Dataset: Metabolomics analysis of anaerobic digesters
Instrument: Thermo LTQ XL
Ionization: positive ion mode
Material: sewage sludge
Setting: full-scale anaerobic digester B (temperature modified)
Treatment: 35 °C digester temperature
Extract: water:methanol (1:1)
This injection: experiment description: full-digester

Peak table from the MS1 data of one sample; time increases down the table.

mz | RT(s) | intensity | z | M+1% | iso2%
330.151 | 617 | 2.2e4 | - | - | -
116.070 | 618 | 7.8e4 | - | - | -
164.171 | 618 | 2.0e4 | - | - | -
523.301 | 618 | 1.7e4 | - | - | -
332.057 | 618 | 1.5e4 | - | - | -
301.052 | 618 | 1.5e4 | - | - | -
574.337 | 619 | 1.6e4 | - | - | -
270.093 | 619 | 1.1e4 | - | - | -
60.044 | 620 | 3.8e5 | - | - | -
64.015 | 620 | 3.3e5 | - | - | -
178.125 | 620 | 3.0e4 | - | - | -
274.274 | 620 | 1.7e4 | - | - | -
479.275 | 620 | 1.4e4 | - | - | -
286.089 | 620 | 9.7e3 | - | - | -
345.170 | 621 | 8.3e4 | - | - | -
136.940 | 621 | 5.6e4 | - | - | -
242.284 | 621 | 3.5e4 | - | - | -
288.117 | 621 | 2.7e4 | - | - | -
343.023 | 621 | 2.1e4 | - | - | -
158.012 | 621 | 1.3e4 | - | - | -
164.120 | 621 | 1.3e4 | - | - | -
288.109 | 622 | 1.9e5 | - | - | -
123.091 | 622 | 1.8e5 | - | - | -
449.216 | 622 | 1.1e5 | 1 | 14 | -
101.070 | 622 | 6.7e4 | - | - | -
286.108 | 622 | 5.9e4 | - | - | -
281.188 | 622 | 4.6e4 | - | - | -
81.987 | 622 | 2.7e4 | - | - | -
543.007 | 622 | 1.9e4 | - | - | -
242.087 | 622 | 1.8e4 | - | - | -
558.016 | 622 | 1.5e4 | - | - | -
588.678 | 622 | 1.1e4 | - | - | -
189.123 | 622 | 1.1e4 | - | - | -
118.087 | 622 | 1.1e4 | - | - | -
567.695 | 622 | 9.8e3 | - | - | -
60.044 | 623 | 4.1e5 | - | - | -
165.109 | 623 | 3.1e5 | 1 | 5 | -
263.178 | 623 | 5.2e4 | - | - | -
219.017 | 623 | 4.4e4 | - | - | -
226.121 | 623 | 3.5e4 | - | - | -
401.177 | 623 | 2.9e4 | - | - | -
218.033 | 623 | 2.9e4 | - | - | -
196.952 | 623 | 2.5e4 | - | - | -
581.701 | 623 | 2.3e4 | 3 | 112 | -
552.351 | 623 | 2.2e4 | - | - | -
378.979 | 623 | 2.0e4 | - | - | -
596.377 | 623 | 1.6e4 | - | - | -
331.171 | 623 | 1.5e4 | - | - | -
572.692 | 623 | 1.4e4 | - | - | -
204.141 | 623 | 1.4e4 | - | - | -
286.093 | 623 | 1.2e4 | - | - | -
176.139 | 624 | 2.2e5 | 1 | 6 | -
140.001 | 624 | 8.8e4 | - | - | -
74.096 | 624 | 8.7e4 | - | - | -
181.028 | 624 | 7.6e4 | - | - | -
192.141 | 624 | 6.6e4 | 1 | 19 | -
170.128 | 624 | 3.2e4 | - | - | -
199.038 | 624 | 2.4e4 | - | - | -
268.083 | 624 | 1.2e4 | - | - | -
194.117 | 624 | 8.5e3 | - | - | -
246.206 | 625 | 3.3e4 | - | - | -
609.175 | 625 | 3.2e4 | - | - | -
364.091 | 625 | 2.2e4 | - | - | -
150.094 | 625 | 1.7e4 | - | - | -
104.107 | 625 | 1.2e4 | - | - | -
120.966 | 625 | 1.8e5 | - | - | -
297.159 | 625 | 1.5e5 | - | - | -
363.005 | 625 | 4.4e4 | - | - | -
158.996 | 625 | 4.2e4 | - | - | -
303.060 | 625 | 3.2e4 | - | - | -
567.361 | 625 | 2.5e4 | - | - | -
260.044 | 625 | 1.1e4 | - | - | -
450.649 | 625 | 1.1e4 | - | - | -
212.086 | 626 | 2.7e4 | - | - | -
546.193 | 627 | 4.1e4 | - | - | -
326.068 | 627 | 3.6e4 | - | - | -
240.999 | 627 | 3.2e4 | - | - | -
391.284 | 627 | 1.0e4 | - | - | -
568.175 | 628 | 6.7e4 | - | - | -
541.165 | 628 | 3.0e4 | - | - | -
507.328 | 628 | 2.5e4 | - | - | -
596.712 | 628 | 2.3e4 | - | - | -
140.068 | 629 | 1.5e5 | - | - | -
239.110 | 629 | 1.3e5 | - | - | -
593.200 | 629 | 9.3e4 | - | - | -
477.204 | 629 | 5.6e4 | - | - | -
261.092 | 629 | 5.3e4 | - | - | -
156.042 | 629 | 2.4e4 | - | - | -
347.031 | 630 | 1.6e5 | 1 | 12 | -
239.099 | 630 | 9.6e4 | - | - | -
239.112 | 630 | 6.9e4 | - | - | -
369.013 | 630 | 6.6e4 | - | - | -
240.103 | 630 | 3.4e4 | - | - | -
463.301 | 630 | 2.3e4 | - | - | -
585.128 | 630 | 1.8e4 | - | - | -
563.147 | 630 | 1.7e4 | - | - | -
114.091 | 630 | 1.4e4 | - | - | -
299.043 | 631 | 1.2e5 | - | - | -
381.046 | 631 | 2.4e4 | - | - | -
326.064 | 631 | 2.3e4 | - | - | -
543.150 | 632 | 3.1e4 | - | - | -
341.028 | 632 | 2.2e4 | - | - | -
590.158 | 632 | 1.9e4 | - | - | -
359.056 | 632 | 1.7e4 | - | - | -
521.167 | 632 | 4.6e4 | - | - | -
625.153 | 632 | 3.5e4 | - | - | -
106.971 | 632 | 2.0e4 | - | - | -
262.084 | 632 | 1.9e4 | - | - | -
194.736 | 632 | 1.9e4 | - | - | -
146.094 | 632 | 1.5e4 | - | - | -
447.076 | 633 | 3.1e5 | 1 | 12 | -
529.078 | 633 | 1.4e5 | 1 | 13 | -
499.186 | 633 | 6.9e4 | 1 | 21 | -
693.086 | 633 | 3.5e4 | - | - | -
331.080 | 633 | 3.3e4 | - | - | -
451.016 | 633 | 3.0e4 | - | - | -
62.981 | 633 | 1.9e4 | - | - | -
121.974 | 633 | 1.5e4 | - | - | -
104.972 | 634 | 1.8e4 | - | - | -
106.045 | 634 | 1.6e4 | - | - | -
64.017 | 635 | 1.7e5 | - | - | -
64.017 | 635 | 4.1e4 | - | - | -
105.007 | 636 | 8.5e4 | - | - | -
187.002 | 636 | 7.2e4 | - | - | -
186.986 | 636 | 6.4e4 | - | - | -
268.097 | 636 | 3.0e4 | - | - | -
134.018 | 636 | 2.5e4 | - | - | -
122.964 | 636 | 2.3e4 | - | - | -
501.120 | 636 | 1.3e4 | - | - | -
268.974 | 637 | 3.5e4 | - | - | -
490.962 | 637 | 1.9e4 | - | - | -
186.990 | 638 | 1.0e5 | - | - | -
268.989 | 638 | 7.5e4 | - | - | -
611.081 | 638 | 7.4e4 | - | - | -
332.074 | 638 | 4.1e4 | - | - | -
66.150 | 638 | 2.5e4 | - | - | -
51.116 | 638 | 1.7e4 | - | - | -
81.987 | 638 | 1.6e4 | - | - | -
186.991 | 639 | 2.0e5 | - | - | -
82.945 | 639 | 4.1e4 | - | - | -
186.958 | 639 | 3.9e4 | - | - | -
298.024 | 639 | 2.2e4 | - | - | -
406.072 | 639 | 2.1e4 | - | - | -
269.008 | 639 | 4.1e4 | - | - | -
268.935 | 639 | 2.0e4 | - | - | -
448.081 | 639 | 1.8e4 | - | - | -
186.921 | 640 | 3.8e4 | - | - | -
187.009 | 640 | 3.1e4 | - | - | -
254.982 | 640 | 2.3e4 | - | - | -
156.041 | 640 | 1.9e4 | - | - | -
269.003 | 641 | 8.7e4 | - | - | -
166.016 | 641 | 6.7e4 | - | - | -
516.010 | 641 | 6.2e4 | - | - | -
104.982 | 641 | 4.0e4 | - | - | -
105.010 | 641 | 2.1e4 | - | - | -
90.976 | 641 | 1.7e4 | - | - | -
283.048 | 641 | 1.7e4 | - | - | -
330.058 | 642 | 2.1e4 | - | - | -
597.009 | 643 | 2.0e5 | 1 | 21 | -
287.116 | 643 | 5.0e4 | - | - | -
65.012 | 643 | 3.5e4 | - | - | -
187.006 | 643 | 2.9e4 | - | - | -
680.019 | 643 | 2.6e4 | - | - | -
61.310 | 643 | 2.5e4 | - | - | -
105.242 | 643 | 1.7e4 | - | - | -
146.018 | 644 | 3.7e5 | - | - | -
374.963 | 644 | 3.2e4 | - | - | -
543.982 | 644 | 1.8e4 | - | - | -
165.008 | 644 | 1.7e4 | - | - | -
271.002 | 645 | 8.2e4 | - | - | -
104.997 | 645 | 7.6e4 | - | - | -
226.988 | 645 | 6.0e4 | - | - | -
104.967 | 645 | 2.2e4 | - | - | -
391.102 | 645 | 2.1e4 | - | - | -
105.122 | 645 | 1.7e4 | - | - | -
268.993 | 646 | 1.7e5 | - | - | -
104.976 | 646 | 8.0e4 | - | - | -
269.010 | 646 | 5.0e4 | - | - | -
351.008 | 646 | 4.8e4 | - | - | -
326.957 | 646 | 4.7e4 | - | - | -
408.960 | 646 | 4.3e4 | - | - | -
268.984 | 646 | 4.0e4 | - | - | -
426.988 | 646 | 3.5e4 | - | - | -
308.104 | 646 | 3.0e4 | - | - | -
413.084 | 646 | 1.9e4 | - | - | -
204.967 | 646 | 1.7e4 | - | - | -
269.005 | 646 | 1.3e5 | - | - | -
269.012 | 646 | 4.9e4 | - | - | -
310.100 | 646 | 2.7e4 | - | - | -
268.991 | 647 | 1.1e5 | - | - | -
308.089 | 647 | 3.7e4 | - | - | -
165.016 | 647 | 3.5e4 | - | - | -
268.974 | 647 | 2.9e4 | - | - | -
104.971 | 647 | 1.7e4 | - | - | -
93.809 | 647 | 1.7e4 | - | - | -
331.080 | 648 | 5.1e4 | - | - | -
186.975 | 648 | 2.9e4 | - | - | -
105.016 | 648 | 1.5e4 | - | - | -
434.008 | 649 | 1.1e5 | - | - | -
679.015 | 649 | 1.0e5 | - | - | -
